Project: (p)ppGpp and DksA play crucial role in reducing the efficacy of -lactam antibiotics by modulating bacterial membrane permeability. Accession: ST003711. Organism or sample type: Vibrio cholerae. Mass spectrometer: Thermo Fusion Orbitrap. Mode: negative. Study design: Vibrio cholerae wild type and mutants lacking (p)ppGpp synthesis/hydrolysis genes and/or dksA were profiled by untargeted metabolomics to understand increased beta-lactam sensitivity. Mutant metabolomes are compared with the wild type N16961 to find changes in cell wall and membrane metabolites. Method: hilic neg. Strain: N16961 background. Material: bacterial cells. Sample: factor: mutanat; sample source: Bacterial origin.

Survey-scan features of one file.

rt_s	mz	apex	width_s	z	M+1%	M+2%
205	316.1878	5.8e4	9	-	-	-
205	155.0349	4.2e4	7	-	-	-
205	130.0508	3.0e4	67	-	-	-
205	352.1647	1.5e4	9	-	-	-
205	377.1832	1.1e4	7	-	-	-
205	265.9156	8.9e3	12	-	-	-
205	283.1917	6.5e3	25	-	-	-
205	412.6216	6.4e3	12	-	-	-
205	83.0500	5.9e3	14	-	-	-
205	154.0145	5.7e3	16	-	-	-
207	358.0548	3.5e4	7	-	-	-
207	401.2407	1.0e4	11	-	-	-
207	161.0091	9.8e3	46	-	-	-
207	453.9161	9.7e3	21	-	-	-
207	268.2395	9.1e3	21	-	-	-
207	136.8928	8.0e3	94	-	-	-
207	213.1133	5.4e3	11	-	-	-
207	267.2330	5.1e3	7	-	-	-
209	115.0399	4.7e4	108	-	-	-
209	135.8947	4.0e4	67	-	-	-
209	238.0756	2.9e4	7	-	-	-
209	172.0614	2.2e4	9	-	-	-
209	132.9000	1.7e4	66	-	-	-
209	113.0606	1.2e4	96	-	-	-
209	371.2302	8.3e3	9	-	-	-
209	99.0450	8.1e3	110	-	-	-
209	85.0042	6.2e3	12	-	-	-
209	138.9705	4.9e3	11	-	-	-
211	143.0712	4.6e4	225	-	-	-
211	390.2036	2.9e4	16	1	22	-
211	149.0607	2.1e4	99	-	-	-
211	118.9181	1.8e4	99	-	-	-
211	269.0810	1.8e4	28	-	-	-
211	326.2086	1.1e4	16	-	-	-
211	225.1861	9.8e3	78	-	-	-
211	368.1481	8.2e3	25	-	-	-
211	301.2387	6.3e3	14	-	-	-
212	393.1913	3.1e4	9	-	-	-
212	224.0678	2.7e4	7	-	-	-
212	185.1183	2.3e4	87	-	-	-
